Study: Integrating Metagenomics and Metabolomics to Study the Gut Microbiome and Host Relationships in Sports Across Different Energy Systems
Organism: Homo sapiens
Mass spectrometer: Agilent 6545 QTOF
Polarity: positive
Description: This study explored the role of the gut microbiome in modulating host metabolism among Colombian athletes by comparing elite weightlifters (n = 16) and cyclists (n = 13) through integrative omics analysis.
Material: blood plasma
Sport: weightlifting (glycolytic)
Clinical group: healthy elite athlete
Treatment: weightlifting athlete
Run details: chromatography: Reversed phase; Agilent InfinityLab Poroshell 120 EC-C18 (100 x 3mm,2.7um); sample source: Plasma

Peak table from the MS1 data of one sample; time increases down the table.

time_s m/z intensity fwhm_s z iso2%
717 93.956 1.5e3 15 - -
717 141.114 1.3e3 5 - -
718 502.291 6.5e3 5 1 -
718 302.020 2.6e3 14 - -
718 536.228 2.5e3 4 - -
718 308.295 1.8e3 5 - -
718 207.175 1.7e3 20 - -
718 105.070 1.6e3 11 - -
718 295.228 1.5e3 3 - -
718 547.160 1.5e3 6 - -
719 462.298 3.2e3 4 - -
720 428.371 6.6e3 8 - -
720 644.263 4.2e3 10 1 -
720 611.246 4.0e3 12 - -
720 1001.657 2.6e3 4 - -
720 679.231 2.5e3 5 - -
720 613.243 1.8e3 12 - -
720 834.600 1.3e3 17 1 -
721 568.338 4.7e3 3 - -
721 632.312 2.9e3 5 - -
721 642.302 1.4e3 9 - -
722 483.407 7.0e3 4 - -
722 485.265 5.7e3 8 1 -
722 1027.670 4.2e3 4 1 -
722 1056.620 2.7e3 5 - -
722 559.802 2.0e3 6 - -
722 552.317 1.9e3 5 - -
722 1092.596 1.8e3 6 - -
722 501.239 1.5e3 6 - -
722 714.345 1.5e3 6 - -
722 298.366 1.5e3 11 - -
722 117.935 1.4e3 32 - -
723 125.000 7.6e3 5 - -
723 564.325 7.6e3 8 1 29
723 548.812 7.6e3 5 2 -
723 1025.689 6.7e3 4 1 -
723 809.488 6.2e3 5 2 -
723 794.014 6.1e3 4 2 -
723 578.277 5.4e3 7 - -
723 1087.668 5.4e3 5 1 29
723 541.329 4.8e3 5 2 -
723 258.110 4.7e3 6 - -
723 1034.688 4.5e3 4 2 -
723 1082.660 4.4e3 5 - -
723 534.337 4.3e3 5 - -
723 576.276 3.9e3 5 1 -
723 1017.689 3.8e3 5 1 -
723 1050.665 3.6e3 4 - -
723 617.278 3.0e3 7 1 55
723 802.505 2.9e3 4 - -
723 1062.674 2.7e3 5 - -
723 820.476 2.6e3 4 - -
723 590.330 2.3e3 7 - -
723 314.029 2.0e3 4 - -
723 592.322 1.9e3 10 - -
723 581.277 1.9e3 6 - -
723 775.011 1.8e3 5 - -
723 889.339 1.8e3 7 - -
723 593.277 1.7e3 6 - -
723 437.328 1.6e3 4 - -
723 530.320 1.4e3 7 - -
723 604.272 1.3e3 11 - -
723 626.275 1.3e3 7 - -
724 867.358 5.9e3 7 1 -
724 533.341 3.9e3 5 2 -
724 639.436 3.9e3 5 - -
724 606.307 3.7e3 7 1 -
724 805.007 3.1e3 5 2 -
724 624.281 3.0e3 7 - -
724 580.273 2.8e3 6 - -
724 596.371 2.5e3 4 - -
724 240.100 2.5e3 8 - -
724 1067.182 2.1e3 4 - -
724 166.063 1.5e3 4 - -
724 1094.616 1.5e3 5 - -
725 1023.677 5.2e3 4 - -
725 579.275 3.4e3 7 - -
725 796.525 2.3e3 21 - -
725 774.004 2.0e3 3 - -
725 612.249 1.9e3 9 - -
725 561.360 1.6e3 8 - -
725 612.322 1.4e3 5 - -
726 660.306 3.2e3 11 - -
726 679.234 3.1e3 5 - -
726 689.262 3.0e3 9 - -
726 417.337 2.7e3 4 - -
726 605.277 2.2e3 10 - -
726 627.262 2.0e3 9 - -
726 785.651 1.9e3 37 - -
726 614.251 1.5e3 11 - -
726 646.266 1.5e3 9 - -
726 262.144 1.4e3 4 - -
726 600.433 1.4e3 27 - -
726 114.091 1.3e3 25 - -
727 277.181 2.8e3 5 - -
727 428.374 2.2e3 5 - -
727 669.203 1.8e3 7 - -
728 787.661 1.8e3 20 - -
729 88.932 2.0e3 20 - -
730 105.034 4.5e3 14 - -
